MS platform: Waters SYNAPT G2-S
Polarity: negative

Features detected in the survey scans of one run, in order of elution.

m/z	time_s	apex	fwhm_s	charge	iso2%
821.411	371	2.9e2	33	-	-
514.896	375	7.7e2	33	-	-
712.493	375	4.2e2	81	-	-
776.544	380	5.8e2	42	1	-
772.518	380	5.7e2	54	-	-
782.537	380	4.6e2	74	-	-
775.599	383	6.0e2	99	-	-
503.302	383	5.4e2	54	-	-
167.975	383	4.9e2	20	-	-
812.437	383	4.8e2	45	-	-
842.558	383	4.2e2	42	-	-
154.947	383	4.0e2	42	-	-
827.501	383	3.6e2	20	-	-
822.533	383	3.5e2	29	-	-
746.517	388	6.3e2	57	-	-
775.533	388	4.6e2	46	-	-
780.520	388	4.0e2	29	-	-
635.343	388	3.4e2	40	-	-
495.265	392	6.5e2	37	-	-
748.532	392	5.9e2	54	-	-
842.522	392	4.9e2	33	-	-
480.309	392	4.1e2	41	-	-
746.564	392	4.1e2	66	-	-
748.513	397	5.1e2	32	-	-
796.468	397	4.0e2	25	-	-
568.294	397	3.4e2	32	-	-
778.573	400	6.4e2	41	-	-
734.387	400	4.0e2	25	-	-
279.126	409	5.8e2	25	-	-
848.497	409	5.5e2	37	-	-
525.305	409	5.4e2	77	-	-
778.506	409	5.4e2	62	1	-
762.945	409	5.3e2	25	-	-
844.509	409	4.3e2	46	-	-
327.233	409	3.8e2	37	-	-
785.519	412	7.1e2	53	-	-
824.505	412	6.1e2	53	-	-
556.298	412	4.9e2	29	-	-
407.187	412	4.4e2	20	-	-
838.435	412	3.9e2	53	-	-
849.512	412	3.1e2	53	-	-
545.281	417	6.1e2	25	-	-
797.519	417	4.5e2	139	-	-
379.124	421	7.8e2	44	-	-
221.120	421	5.8e2	41	-	-
826.525	421	5.8e2	54	-	-
639.342	421	4.4e2	41	-	-
769.628	421	3.1e2	49	-	-
763.448	425	5.2e2	58	-	-
635.345	425	4.8e2	32	-	-
726.408	425	2.8e2	32	-	-
751.549	429	5.5e2	61	-	-
555.291	429	4.2e2	32	-	-
632.851	433	4.1e2	25	-	-
846.529	433	3.3e2	41	-	-
830.649	437	5.4e2	58	-	-
822.496	437	5.0e2	119	-	-
802.493	437	3.8e2	29	-	-
789.475	441	7.4e2	37	-	-
744.412	441	5.6e2	29	-	-
843.467	441	4.2e2	71	-	-
452.924	441	4.0e2	29	-	-
798.981	441	3.3e2	53	-	-
699.249	446	5.9e2	29	-	-
114.934	449	7.6e2	149	-	-
384.233	449	7.3e2	17	-	-
848.511	449	6.0e2	61	-	-
596.323	449	6.0e2	46	-	-
776.555	449	6.0e2	78	-	-
717.900	449	5.7e2	73	-	-
703.903	449	5.3e2	73	-	-
794.502	449	4.1e2	25	-	-
543.297	449	3.1e2	24	-	-
803.286	454	7.3e2	34	-	-
701.392	454	6.7e2	42	-	-
773.592	454	6.0e2	83	-	-
814.548	454	4.6e2	29	-	-
517.208	454	4.5e2	25	-	-
625.348	454	4.1e2	58	-	-
585.305	454	3.9e2	78	-	-
568.269	458	7.7e2	34	-	-
695.403	458	7.4e2	61	-	-
652.347	458	7.3e2	99	-	-
624.317	458	6.6e2	66	-	-
795.457	458	5.8e2	99	2	-
349.241	458	5.6e2	29	-	-
820.585	458	5.6e2	90	-	-
763.950	458	5.4e2	37	-	-
540.275	458	5.0e2	24	-	-
657.344	458	4.4e2	25	-	-
603.332	458	4.0e2	34	-	-
786.506	458	3.9e2	46	-	-
718.907	461	5.2e2	53	1	-
598.307	461	4.6e2	70	-	-
624.337	461	4.4e2	53	-	-
692.376	461	3.7e2	37	-	-
625.361	466	6.3e2	37	-	-
703.393	466	5.5e2	46	-	-
819.574	466	5.5e2	61	-	-
704.411	466	4.9e2	17	-	-
746.512	466	4.8e2	37	-	-
739.410	466	4.2e2	46	-	-
743.407	470	5.0e2	46	-	-
762.943	470	4.6e2	58	2	-
639.343	470	4.0e2	41	-	-
781.560	475	7.8e2	127	-	-
595.320	475	7.7e2	104	-	-
710.911	475	7.2e2	63	-	-
786.452	475	7.0e2	54	2	-
381.247	475	6.9e2	29	-	-
702.391	475	6.6e2	22	-	-
817.646	475	6.2e2	95	1	-
807.397	475	5.6e2	83	-	-
466.309	475	4.6e2	49	-	-
700.898	475	4.1e2	42	-	-
701.404	478	7.2e2	83	-	-
779.462	478	7.1e2	78	2	-
702.411	478	7.1e2	62	2	-
756.556	478	6.0e2	211	-	-
664.351	478	5.1e2	29	-	-
802.467	478	3.2e2	29	-	-
307.192	483	7.8e2	12	-	-
118.927	483	7.0e2	103	-	-
751.548	483	6.7e2	20	-	-
848.482	483	6.1e2	66	-	-
808.395	483	5.2e2	25	-	-
722.484	483	4.3e2	46	-	-
393.268	483	4.2e2	34	-	-
778.956	483	4.0e2	29	-	-
773.646	487	7.4e2	75	-	-
719.410	487	5.9e2	71	-	-
798.480	487	5.6e2	83	-	-
497.296	487	4.5e2	37	-	-
291.197	490	5.4e2	24	-	-
776.560	490	4.9e2	29	-	-
653.350	490	4.7e2	49	-	-
709.359	495	6.2e2	58	-	-
725.402	495	5.9e2	42	-	-
192.082	495	5.6e2	54	-	-
794.452	495	4.1e2	53	-	-
745.481	495	4.0e2	24	-	-
773.594	504	4.8e2	34	-	-
805.481	507	5.8e2	29	-	-
439.220	507	5.5e2	46	-	-
307.195	512	6.9e2	24	-	-
684.346	512	6.3e2	29	-	-
754.385	519	5.3e2	29	-	-
797.471	524	6.8e2	128	-	-
391.253	528	6.1e2	38	-	-
826.525	533	5.0e2	87	-	-
419.257	536	7.3e2	160	-	-
760.402	536	6.7e2	26	-	-
807.396	536	6.2e2	29	-	-
796.467	541	6.5e2	24	-	-
758.424	541	6.4e2	29	-	-
795.639	545	7.1e2	44	-	-
805.637	545	6.6e2	49	-	-
814.447	545	5.9e2	38	-	-
144.923	548	6.2e2	91	-	-
754.428	557	7.6e2	41	-	-
846.476	557	7.6e2	20	-	-
686.406	557	7.1e2	25	-	-
645.452	557	6.3e2	86	-	-
776.488	557	5.1e2	49	-	-
722.485	557	4.6e2	87	-	-
848.479	562	5.7e2	41	-	-
822.497	562	5.7e2	61	-	-
781.500	562	4.9e2	45	-	-
798.602	562	4.9e2	46	-	-
725.509	565	6.1e2	58	-	-
667.392	565	5.2e2	29	-	-
305.216	565	5.0e2	76	-	-
717.451	565	4.3e2	37	-	-
754.507	570	7.2e2	28	-	-
465.305	570	6.0e2	33	-	-
473.283	570	5.7e2	20	-	-
669.456	570	5.5e2	28	-	-
100.925	570	4.5e2	52	-	-
838.528	570	4.0e2	32	-	-
796.642	574	3.4e2	29	-	-
644.395	577	6.3e2	37	-	-
743.469	577	5.8e2	32	1	-
737.482	577	5.7e2	44	-	-
739.453	577	4.0e2	28	-	-
752.452	582	6.9e2	32	-	-
798.490	582	5.7e2	40	-	-
813.517	582	5.2e2	49	-	-
552.274	582	5.1e2	17	-	-
737.472	582	2.7e2	28	-	-
311.892	585	7.5e2	23	-	-
779.579	585	5.0e2	20	-	-
225.061	585	4.9e2	32	-	-
289.185	585	4.7e2	28	-	-
405.270	585	4.6e2	17	-	-
311.497	585	4.4e2	28	-	-
311.772	590	7.5e2	17	-	-
239.072	590	6.9e2	32	-	-
311.749	590	5.6e2	40	-	-
451.086	590	4.6e2	25	-	-
764.488	590	4.2e2	33	-	-
697.612	590	3.4e2	16	-	-
311.614	590	2.7e2	33	-	-
724.648	594	7.0e2	15	-	-
311.641	594	6.2e2	20	-	-
752.553	594	4.3e2	20	-	-
840.538	594	3.7e2	45	-	-
738.476	594	2.8e2	53	-	-
121.029	594	2.7e2	60	-	-
311.320	594	1.8e2	32	-	-
311.146	598	6.5e2	36	-	-
821.532	598	6.4e2	43	-	-
311.709	598	6.2e2	20	-	-
395.131	598	6.2e2	28	-	-
311.691	598	5.6e2	33	-	-
248.961	598	5.5e2	37	-	-
756.483	598	4.6e2	40	-	-
528.274	598	4.6e2	20	-	-
699.493	598	3.5e2	20	-	-
770.496	598	3.3e2	23	-	-
165.979	598	3.2e2	48	-	-
464.293	598	2.5e2	28	-	-
846.627	602	6.5e2	37	-	-
774.528	602	6.1e2	16	-	-
311.802	602	4.7e2	36	-	-
237.035	602	3.6e2	20	-	-
311.290	602	3.0e2	28	-	-
277.754	602	2.3e2	32	-	-
803.515	602	2.2e2	48	-	-
168.989	605	2.9e2	69	-	-
291.506	605	2.6e2	43	-	-
102.932	605	2.5e2	31	-	-
518.290	610	7.3e2	20	-	-
267.079	610	7.0e2	20	-	-
101.933	610	6.8e2	61	-	-
291.540	610	6.3e2	36	3	-
311.825	610	5.6e2	20	-	-
291.755	610	5.5e2	28	-	-
251.049	610	4.7e2	36	-	-
816.538	610	4.1e2	33	-	-
291.731	610	3.8e2	28	-	-
291.770	610	3.8e2	44	-	-
773.523	610	3.6e2	41	-	-
291.468	610	3.4e2	25	-	-
844.564	610	3.3e2	40	-	-
291.814	610	3.1e2	44	-	-
797.512	610	2.8e2	32	-	-
784.644	610	2.6e2	16	-	-
769.497	610	2.1e2	43	-	-
409.278	610	2.0e2	36	-	-
359.151	614	6.6e2	31	-	-
291.781	614	5.7e2	25	-	-
291.805	614	4.9e2	32	-	-
491.306	614	4.6e2	60	-	-
291.702	614	4.4e2	43	-	-
475.384	614	4.0e2	36	-	-
281.186	614	4.0e2	25	-	-
483.299	614	4.0e2	25	-	-
170.938	614	3.9e2	48	-	-
746.491	614	2.9e2	35	-	-
126.949	614	2.8e2	20	-	-
291.572	614	2.5e2	41	-	-
266.151	614	2.5e2	25	-	-
758.630	614	2.2e2	31	-	-
235.101	614	2.1e2	36	-	-
291.666	614	2.0e2	31	-	-
758.502	618	4.6e2	25	-	-
291.676	618	3.0e2	40	-	-
291.792	618	2.8e2	31	-	-
351.220	618	2.5e2	56	-	-
291.530	618	2.1e2	44	-	-
291.919	618	1.9e2	36	-	-
479.285	618	1.9e2	33	-	-
291.766	622	4.0e2	48	-	-
291.719	622	3.8e2	43	-	-
250.145	622	3.2e2	33	-	-
138.019	622	2.8e2	59	-	-
291.634	622	2.2e2	28	-	-
291.606	622	2.2e2	43	-	-
233.155	622	2.0e2	56	-	-
527.328	622	1.8e2	33	-	-
338.189	627	3.5e2	33	-	-
773.517	627	1.8e2	15	-	-
766.509	630	6.0e2	51	-	-
449.314	630	5.7e2	40	-	-
750.518	630	2.1e2	31	-	-
839.526	630	1.5e2	20	-	-
818.545	633	3.5e2	40	-	-
237.037	633	2.7e2	52	-	-
291.895	633	2.3e2	33	-	-
794.511	633	1.7e2	31	-	-
197.028	638	7.4e2	20	-	-
303.200	638	5.8e2	73	1	-
833.525	638	3.3e2	36	-	-
738.484	638	2.4e2	53	-	-
743.476	638	2.2e2	48	-	-
277.768	638	1.8e2	44	-	-
291.713	638	1.4e2	31	-	-
144.045	638	1.3e2	35	-	-
341.005	642	7.2e2	28	-	-
754.509	642	4.8e2	36	-	-
149.994	642	3.5e2	31	-	-
796.523	642	2.1e2	21	-	-
196.026	642	2.1e2	75	-	-
814.513	642	1.9e2	28	-	-
405.305	642	1.9e2	28	-	-
289.184	642	1.8e2	28	-	-
787.503	646	5.9e2	48	-	-
821.544	646	1.6e2	44	-	-
458.188	650	2.8e2	48	-	-
832.520	654	7.5e2	39	-	-
802.504	654	4.3e2	44	-	-
840.537	654	3.0e2	15	1	-
491.365	654	2.6e2	39	-	-
793.526	654	1.6e2	28	-	-
755.510	658	3.7e2	52	-	-
764.489	658	2.8e2	59	-	-
761.476	658	2.7e2	20	-	-
775.497	658	2.1e2	20	-	-
766.513	661	6.4e2	36	-	-
568.965	661	5.2e2	15	-	-
421.928	661	5.1e2	33	-	-
422.030	661	5.0e2	33	-	-
421.825	661	3.0e2	24	-	-
823.540	661	2.9e2	88	-	-
421.380	661	2.6e2	20	-	-
739.494	661	1.7e2	20	-	-
421.654	666	7.3e2	20	-	-
421.704	666	7.0e2	16	-	-
422.276	666	6.7e2	20	-	-
712.495	666	6.4e2	16	-	-
421.622	666	5.6e2	16	-	-
754.503	669	4.3e2	59	-	-
423.000	669	2.6e2	24	-	-
829.523	669	1.4e2	52	-	-
747.571	674	7.7e2	23	-	-
795.520	674	2.6e2	67	-	-
793.514	674	2.6e2	75	-	-
421.171	674	2.1e2	24	-	-
797.527	674	1.7e2	31	-	-
779.492	674	1.6e2	63	-	-
791.524	678	5.8e2	31	-	-
848.547	678	5.3e2	48	-	-
687.547	678	1.6e2	28	-	-
803.508	682	1.7e2	24	-	-
769.508	686	6.2e2	39	1	-
828.520	686	4.8e2	24	-	-
786.504	686	4.6e2	36	-	-
768.520	686	2.6e2	52	-	-
213.015	689	7.0e2	67	-	-
822.531	689	5.9e2	36	1	-
809.548	689	4.7e2	23	-	-
255.233	689	2.2e2	41	-	-
457.186	694	3.2e2	28	-	-
820.579	694	3.0e2	21	-	-
303.233	694	2.5e2	28	-	-
819.532	694	2.0e2	31	-	-
391.286	702	4.0e2	36	-	-
325.897	702	3.1e2	24	-	-
749.520	702	2.7e2	28	-	-
419.211	702	2.2e2	24	-	-
505.345	702	2.0e2	24	-	-
325.719	702	2.0e2	44	-	-
325.953	702	1.9e2	20	-	-
748.575	702	1.7e2	43	-	-
493.337	702	8.7e1	36	-	-
433.301	705	6.4e2	23	-	-
349.206	705	5.6e2	20	-	-
325.867	705	3.4e2	24	-	-
325.787	705	3.3e2	52	-	-
325.748	705	3.3e2	21	-	-
239.069	705	3.3e2	24	-	-
433.337	705	3.1e2	20	-	-
391.252	705	3.0e2	13	-	-
325.848	705	2.5e2	20	-	-
748.511	705	2.3e2	31	-	-
308.198	705	1.8e2	23	-	-
473.282	705	1.6e2	39	-	-
325.958	705	1.4e2	36	-	-
461.368	705	1.4e2	56	-	-
832.653	705	1.3e2	31	-	-
325.920	705	1.2e2	39	-	-
802.497	705	1.0e2	23	-	-
816.549	710	5.9e2	28	-	-
783.531	710	5.6e2	43	-	-
412.253	710	3.0e2	15	-	-
809.533	710	2.6e2	24	-	-
840.444	710	1.8e2	36	-	-
750.511	710	1.0e2	44	-	-
723.523	714	3.5e2	15	-	-
479.277	714	1.3e2	39	-	-
841.505	717	4.8e2	36	-	-
422.261	717	2.9e2	28	-	-
824.551	717	2.6e2	20	-	-
828.511	717	9.4e1	31	-	-
767.514	722	5.6e2	23	-	-
718.540	722	3.9e2	13	-	-
745.502	722	1.7e2	28	-	-
847.520	722	9.2e1	39	-	-
818.530	725	4.3e2	24	-	-
746.562	725	3.3e2	24	-	-
